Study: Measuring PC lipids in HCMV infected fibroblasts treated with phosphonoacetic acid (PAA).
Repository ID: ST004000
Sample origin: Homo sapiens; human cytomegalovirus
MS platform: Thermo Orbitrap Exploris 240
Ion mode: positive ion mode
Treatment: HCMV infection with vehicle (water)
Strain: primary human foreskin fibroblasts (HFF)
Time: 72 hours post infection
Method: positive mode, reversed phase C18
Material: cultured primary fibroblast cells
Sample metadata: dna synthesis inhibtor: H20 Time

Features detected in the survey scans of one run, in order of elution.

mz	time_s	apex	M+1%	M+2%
779.5562	103	6.2e4	-	-
798.4164	104	1.3e5	-	-
785.5473	104	9.8e4	-	-
791.4638	104	9.3e4	-	-
307.1540	104	7.1e4	-	-
802.4109	104	6.1e4	-	-
431.0948	105	3.7e5	34	-
793.4608	105	1.0e5	-	-
773.6392	105	8.0e4	-	-
241.1045	105	6.4e4	-	-
858.3726	105	6.1e4	-	-
386.2902	106	9.9e4	26	-
450.1370	106	9.5e4	-	-
797.4545	106	6.6e4	-	-
389.2509	106	6.6e4	-	-
534.0611	106	6.1e4	-	-
226.1801	107	2.8e5	16	-
470.9929	107	6.6e4	-	-
214.0897	109	8.6e4	-	-
261.1097	111	1.1e5	-	-
274.1416	115	7.6e4	-	-
274.2740	116	1.1e5	-	-
456.0839	116	7.2e4	-	-
231.0350	117	7.8e5	-	-
213.0245	117	5.9e5	-	-
277.1798	117	2.9e5	20	-
203.0038	117	1.9e5	-	-
446.1446	117	1.5e5	38	-
335.1853	117	1.2e5	-	-
485.0084	117	1.0e5	41	-
654.0855	117	8.6e4	57	-
295.1904	117	8.4e4	-	-
396.1173	117	8.2e4	-	-
516.1413	117	8.1e4	-	-
206.1306	117	7.8e4	-	-
265.1798	117	6.8e4	-	-
209.1536	117	6.8e4	-	-
207.1016	117	6.0e4	-	-
309.1265	117	6.0e4	-	-
217.0194	118	6.4e5	-	-
500.3793	118	3.5e5	-	-
227.0402	118	2.6e5	-	-
225.1962	118	2.5e5	14	-
378.9999	118	2.0e5	22	21
364.9842	118	1.8e5	-	-
221.1173	118	1.2e5	-	-
320.0324	118	9.7e4	-	-
232.0346	118	9.4e4	-	-
233.0319	118	8.0e4	-	-
214.0240	118	7.2e4	-	-
287.1488	118	7.1e4	-	-
438.1642	118	6.9e4	-	-
244.1907	118	6.7e4	-	-
527.0554	118	6.4e4	-	-
235.1328	118	6.0e4	-	-
332.9580	119	1.7e5	-	-
350.9686	119	1.3e5	-	-
275.0069	119	1.1e5	-	-
248.9549	119	9.5e4	-	-
411.0260	119	7.6e4	-	-
307.0144	119	6.2e4	-	-
580.1028	119	6.1e4	-	-
384.2957	119	5.9e4	-	-
319.0331	120	6.1e5	-	-
327.1414	120	3.7e5	16	-
329.0051	120	1.7e5	-	-
327.0081	120	1.7e5	-	-
346.9736	120	1.3e5	-	-
338.3417	120	1.1e5	-	-
201.0057	120	6.4e4	-	-
333.0488	121	5.9e5	15	11
305.0175	121	5.3e5	-	-
245.0507	121	3.2e5	-	-
305.1594	121	2.4e5	-	-
260.9912	121	1.4e5	-	-
501.3827	121	1.1e5	-	-
306.0170	121	9.9e4	-	-
259.1540	121	9.7e4	-	-
364.2330	121	9.3e4	-	-
321.0300	121	8.2e4	-	-
200.0084	121	6.8e4	-	-
331.0022	121	6.0e4	-	-
442.3374	122	2.5e5	23	-
393.0156	122	1.9e5	-	-
502.1257	122	1.4e5	33	-
425.0417	122	1.0e5	-	-
622.1498	122	1.0e5	-	-
499.0241	122	9.8e4	30	-
336.9529	122	9.0e4	-	-
576.1081	122	8.7e4	-	-
548.0768	122	8.1e4	-	-
425.3109	122	7.2e4	-	-
465.3767	122	6.9e4	-	-
218.0189	122	6.8e4	-	-
292.0013	122	6.4e4	-	-
375.0957	123	5.0e5	15	-
291.0018	123	3.7e5	-	-
429.1179	123	3.6e5	24	-
276.9861	123	2.5e5	-	-
262.9705	123	1.8e5	-	-
453.0730	123	1.3e5	28	-
230.9806	123	1.0e5	-	-
513.0397	123	9.3e4	44	-
415.2114	123	9.2e4	-	-
488.1100	123	7.9e4	-	-
309.1316	123	7.0e4	-	-
216.9650	123	6.9e4	-	-
453.3685	123	6.9e4	-	-
406.2799	123	6.7e4	-	-
363.2166	123	5.9e4	-	-
558.4211	124	4.9e5	36	7
246.9756	124	1.5e5	-	-
562.0926	124	1.2e5	39	34
421.0469	124	1.0e5	-	-
466.1953	124	9.3e4	-	-
682.1169	124	7.5e4	49	-
439.0574	125	1.3e5	-	-
424.1484	125	1.3e5	-	-
228.1958	125	1.0e5	-	-
678.2129	125	6.7e4	-	-
403.2327	125	6.1e4	-	-
608.1343	126	1.4e5	41	-
318.9423	126	8.8e4	-	-
668.1012	126	8.1e4	-	-
259.0663	126	6.9e4	-	-
304.2998	127	4.9e5	21	-
385.0918	127	1.7e5	-	-
232.9600	127	8.2e4	-	-
594.1186	127	6.3e4	-	-
544.1728	128	7.9e4	46	-
366.7211	128	7.0e4	-	-
616.4629	130	4.1e5	-	-
586.2195	130	7.8e4	-	-
209.1900	131	3.8e5	20	-
572.2039	131	7.5e4	-	-
407.0312	133	1.2e5	-	-
480.2109	134	8.2e4	-	-
714.1430	134	7.9e4	-	-
402.1183	135	1.6e5	-	-
308.7624	135	6.2e4	-	-
223.0637	137	1.2e5	-	-
614.2508	137	6.3e4	-	-
361.0801	138	4.6e5	16	12
530.1569	138	1.5e5	-	-
367.2379	138	8.4e4	31	-
410.1328	138	8.1e4	-	-
590.1237	138	7.4e4	-	-
307.2479	139	2.1e5	-	-
481.1042	139	7.3e4	-	-
617.4664	141	1.4e5	30	-
674.5049	142	3.2e5	-	-
594.1605	142	1.5e5	-	-
692.2283	142	5.9e4	-	-
675.5083	144	1.3e5	29	-
600.2353	144	7.6e4	-	-
324.1936	147	6.6e4	-	-
516.1413	148	9.9e4	29	-
211.1692	148	6.7e4	-	-
258.1465	149	7.3e4	-	-
636.1655	150	1.0e5	46	30
467.0885	150	7.1e4	-	-
272.1069	150	6.4e4	-	-
403.1272	151	8.8e4	25	-
616.1765	154	6.8e4	-	-
732.5467	157	1.5e5	-	-
733.5502	163	7.5e4	-	-
790.5884	171	8.2e4	-	-
200.2009	174	1.3e5	-	-
558.1884	174	6.6e4	-	-
513.8423	178	4.4e5	-	-
467.8370	178	2.8e5	-	-
485.8111	178	2.6e5	-	-
471.7957	178	2.6e5	-	-
439.8058	178	2.0e5	-	-
438.1641	178	9.2e4	-	-
625.2367	178	7.2e4	-	-
389.1115	179	2.1e5	25	-
345.1849	183	1.1e5	27	-
544.1726	184	1.0e5	31	20
313.1434	187	1.9e5	-	-
205.0859	187	1.1e5	16	-
368.2923	187	6.0e4	-	-
752.5156	187	6.0e4	-	-
361.2221	189	1.4e5	-	-
267.1719	189	9.2e4	19	-
708.4891	190	6.8e4	50	-
372.2169	190	6.0e4	-	-
383.2041	191	8.6e4	-	-
282.2791	194	1.4e5	27	-
664.4629	194	8.9e4	-	-
332.3312	197	2.2e5	28	-
399.2507	197	1.3e5	-	-
620.4367	197	8.7e4	41	-
576.4103	199	8.7e4	-	-
513.8424	200	2.5e5	-	-
485.8111	200	1.2e5	-	-
453.7850	200	6.8e4	-	-
532.3842	201	7.5e4	-	-
467.8369	203	6.6e4	-	-
468.3083	206	1.8e5	24	-
